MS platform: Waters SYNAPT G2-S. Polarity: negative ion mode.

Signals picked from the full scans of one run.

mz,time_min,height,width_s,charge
325.126,7.09,9.1e2,29,-
336.159,7.09,8.0e2,50,-
213.963,7.09,7.6e2,31,-
235.995,7.09,7.6e2,4,-
249.112,7.09,7.2e2,13,-
251.020,7.09,6.9e2,18,-
508.147,7.09,6.9e2,18,-
375.061,7.09,6.4e2,11,-
519.210,7.09,6.3e2,11,-
164.928,7.09,5.8e2,28,-
258.916,7.09,5.6e2,11,-
292.986,7.09,5.5e2,8,-
250.109,7.09,4.7e2,18,-
257.138,7.11,1.4e3,11,-
272.111,7.11,1.2e3,19,-
1076.471,7.11,9.8e2,8,3
745.419,7.11,9.3e2,5,-
272.085,7.11,7.6e2,16,-
423.033,7.11,7.4e2,19,-
379.134,7.11,6.5e2,8,-
487.112,7.11,6.0e2,4,-
299.129,7.11,5.2e2,14,-
244.887,7.11,4.7e2,27,-
294.171,7.11,4.6e2,11,-
259.191,7.12,1.6e3,72,-
465.243,7.12,1.3e3,40,-
287.058,7.12,1.2e3,70,-
209.083,7.12,1.1e3,12,-
229.052,7.12,1.0e3,17,-
244.163,7.12,9.8e2,79,-
291.170,7.12,8.9e2,9,-
183.139,7.12,8.3e2,17,-
313.146,7.12,6.3e2,11,-
329.159,7.12,5.7e2,5,-
272.193,7.12,5.4e2,14,-
870.983,7.12,5.4e2,8,-
403.195,7.14,1.3e3,9,-
1126.499,7.17,1.5e3,6,-
1126.830,7.17,1.0e3,11,-
1127.165,7.17,1.0e3,5,-
582.879,7.17,6.3e2,15,-
136.041,7.17,6.2e2,21,-
246.981,7.19,1.6e3,9,-
249.962,7.19,1.6e3,9,-
444.087,7.19,1.1e3,8,-
96.991,7.19,9.8e2,8,-
251.096,7.19,7.4e2,14,-
425.176,7.19,7.2e2,8,-
446.070,7.19,5.6e2,9,-
311.932,7.20,1.3e3,6,-
263.047,7.20,9.1e2,18,-
301.062,7.20,5.9e2,13,-
392.097,7.22,1.9e3,10,-
218.005,7.22,1.7e3,4,-
378.082,7.22,1.6e3,9,-
533.230,7.22,1.1e3,48,-
406.113,7.22,1.0e3,20,-
167.108,7.22,6.7e2,56,-
924.965,7.22,6.3e2,7,-
459.224,7.22,5.6e2,25,-
351.251,7.22,5.5e2,31,-
267.872,7.24,9.0e2,16,-
257.127,7.24,8.4e2,77,-
465.183,7.24,8.1e2,8,-
467.298,7.24,8.1e2,53,-
636.062,7.24,6.2e2,6,-
338.973,7.24,6.1e2,13,-
171.139,7.24,6.0e2,27,-
1006.430,7.24,5.3e2,7,-
279.127,7.26,1.1e3,17,-
155.144,7.26,8.3e2,79,-
1006.095,7.26,7.1e2,7,-
407.041,7.26,6.4e2,6,-
243.111,7.26,6.3e2,10,-
285.052,7.26,5.4e2,15,-
185.155,7.26,5.1e2,12,-
419.169,7.27,9.8e2,42,-
474.100,7.27,9.1e2,11,-
157.124,7.27,8.7e2,55,-
287.104,7.27,7.5e2,20,-
341.215,7.27,6.6e2,25,-
158.979,7.27,6.2e2,36,-
287.139,7.27,6.2e2,4,-
312.152,7.27,5.5e2,13,-
177.074,7.27,5.3e2,4,-
632.228,7.27,5.2e2,7,-
317.951,7.27,4.9e2,18,-
183.103,7.27,4.2e2,13,-
273.207,7.29,1.5e3,13,-
491.095,7.29,1.1e3,24,-
481.145,7.29,1.1e3,8,-
390.992,7.29,1.0e3,59,-
435.129,7.29,1.0e3,41,-
258.179,7.29,9.9e2,44,-
423.272,7.29,9.7e2,53,-
200.137,7.29,7.9e2,79,-
393.187,7.29,7.0e2,9,-
337.975,7.29,6.4e2,5,-
273.170,7.29,6.4e2,10,-
325.126,7.29,5.9e2,20,-
